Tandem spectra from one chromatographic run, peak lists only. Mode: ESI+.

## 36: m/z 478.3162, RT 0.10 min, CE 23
strong [> 40 %]:
76.0934	141.8135	158.0484	188.2217	189.8725	228.9671	267.9253	278.0804	453.9966

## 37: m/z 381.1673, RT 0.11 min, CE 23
strong [> 40 %]:
381.1674
medium [10–40 %]:
202.0895
weak [≤ 10 %]:
88.9781	92.9216	102.9735	127.8864	261.9136

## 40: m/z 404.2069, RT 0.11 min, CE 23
strong [> 40 %]:
53.4812	61.5540	67.5066	69.4453	74.5067	82.3108	115.4969	122.1889	164.7291	196.6693	223.0340	303.6749	354.9426

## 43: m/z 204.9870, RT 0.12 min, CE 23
strong [> 40 %]:
204.9871
medium [10–40 %]:
57.0386	88.9782	129.0490
weak [≤ 10 %]:
47.0555

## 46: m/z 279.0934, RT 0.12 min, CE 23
strong [> 40 %]:
279.0929
weak [≤ 10 %]:
54.9245	143.1599	169.9296	202.0895	205.9528	271.8416	272.2220

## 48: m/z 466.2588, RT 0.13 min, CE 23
strong [> 40 %]:
88.9783	97.0320	118.9885	214.0212	298.2771	351.4064	378.6612

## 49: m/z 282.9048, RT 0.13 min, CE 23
strong [> 40 %]:
60.7812	62.9004	78.9410	89.1996	158.5731

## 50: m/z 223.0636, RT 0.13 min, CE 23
strong [> 40 %]:
223.0638
medium [10–40 %]:
114.8743	145.9902	162.1411	178.1881	182.1584	197.1509	207.0333

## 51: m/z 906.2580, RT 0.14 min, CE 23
strong [> 40 %]:
202.0895	355.0705	429.0881
medium [10–40 %]:
270.3295	453.2235	608.2245

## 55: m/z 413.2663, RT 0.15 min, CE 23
strong [> 40 %]:
413.2657
medium [10–40 %]:
198.1907	202.0895	236.9445	285.8715	291.2915	296.7452

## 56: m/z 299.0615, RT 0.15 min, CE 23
strong [> 40 %]:
56.5710	63.7002	67.1837	81.4922	84.2403	98.4839	108.4093	129.0375	135.4879	152.7764	184.6893	209.3422	218.6138	225.1273

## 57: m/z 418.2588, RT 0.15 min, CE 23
strong [> 40 %]:
53.9846	53.9862	88.9781	269.7599	331.0008

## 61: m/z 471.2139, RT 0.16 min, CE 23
strong [> 40 %]:
228.9614	471.2144
medium [10–40 %]:
105.9986	141.9417	179.0186	232.8442

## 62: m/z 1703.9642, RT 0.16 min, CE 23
strong [> 40 %]:
153.3243	163.0658	167.5072	188.4664	202.0893	209.3912	223.2145	271.8689	402.8494	1141.3551	1348.2273	1421.7515	1432.3088

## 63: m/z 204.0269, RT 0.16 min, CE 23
strong [> 40 %]:
204.0270
medium [10–40 %]:
103.8875	132.9021	202.0895
weak [≤ 10 %]:
87.0023

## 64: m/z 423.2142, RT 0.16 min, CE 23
strong [> 40 %]:
59.6046	61.6910	63.5230	64.6410	65.6914	79.8021	87.5079	295.4816

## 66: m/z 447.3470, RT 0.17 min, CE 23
strong [> 40 %]:
63.9039	100.9890	156.9554	163.8629	174.9617	228.9686	270.7103	429.1474

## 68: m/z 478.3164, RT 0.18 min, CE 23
strong [> 40 %]:
84.9095	103.9521	187.1287	197.0868	213.7492	347.9952

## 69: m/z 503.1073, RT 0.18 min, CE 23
strong [> 40 %]:
149.0450	202.0895	228.9684	299.0617	415.0367
medium [10–40 %]:
167.0561	188.9287	281.0498	344.9778	483.8258

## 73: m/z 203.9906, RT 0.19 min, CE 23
strong [> 40 %]:
203.9906
medium [10–40 %]:
61.0143	202.0895

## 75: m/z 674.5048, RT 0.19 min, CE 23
strong [> 40 %]:
119.0839	216.1977	228.9634	258.2323	487.4666

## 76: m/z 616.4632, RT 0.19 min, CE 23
strong [> 40 %]:
203.1844	226.9154	378.9901	389.9723

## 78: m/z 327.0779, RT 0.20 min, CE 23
strong [> 40 %]:
228.9628	327.0772
medium [10–40 %]:
127.0458	238.9271

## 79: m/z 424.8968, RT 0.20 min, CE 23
strong [> 40 %]:
74.0407	86.9775	106.9236	228.9645	274.2480	323.2474	360.7979

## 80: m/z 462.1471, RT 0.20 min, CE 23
strong [> 40 %]:
51.0700	60.7636	70.2826	86.1297	99.3745	161.7282	178.4231	202.0895	228.9673

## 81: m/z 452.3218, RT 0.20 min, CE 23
strong [> 40 %]:
88.9261	97.9636	410.9639	442.7438

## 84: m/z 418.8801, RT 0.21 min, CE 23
strong [> 40 %]:
106.0717	118.1214	176.1473	225.7683	228.9681	277.7962	285.0304

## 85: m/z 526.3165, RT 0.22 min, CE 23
strong [> 40 %]:
57.0529	64.9199	157.8840	422.4081

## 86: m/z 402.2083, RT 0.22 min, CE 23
strong [> 40 %]:
85.9877	286.1792	296.0109	391.7861	398.2482

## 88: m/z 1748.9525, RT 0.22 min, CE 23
strong [> 40 %]:
169.1475	202.0893	235.6926	251.8189	281.6861	330.9713	658.7443

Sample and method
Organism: Homo sapiens
Mass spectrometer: Thermo Orbitrap Exploris 240
Study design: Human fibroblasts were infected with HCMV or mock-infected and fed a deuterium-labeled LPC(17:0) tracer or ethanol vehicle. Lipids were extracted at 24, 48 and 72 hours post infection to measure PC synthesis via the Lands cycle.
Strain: HFF-hTERT fibroblasts
Treatment: HCMV infection (TB40/E-GFP)
Material: cultured fibroblast cells
Time: 24 hours post infection
Dataset: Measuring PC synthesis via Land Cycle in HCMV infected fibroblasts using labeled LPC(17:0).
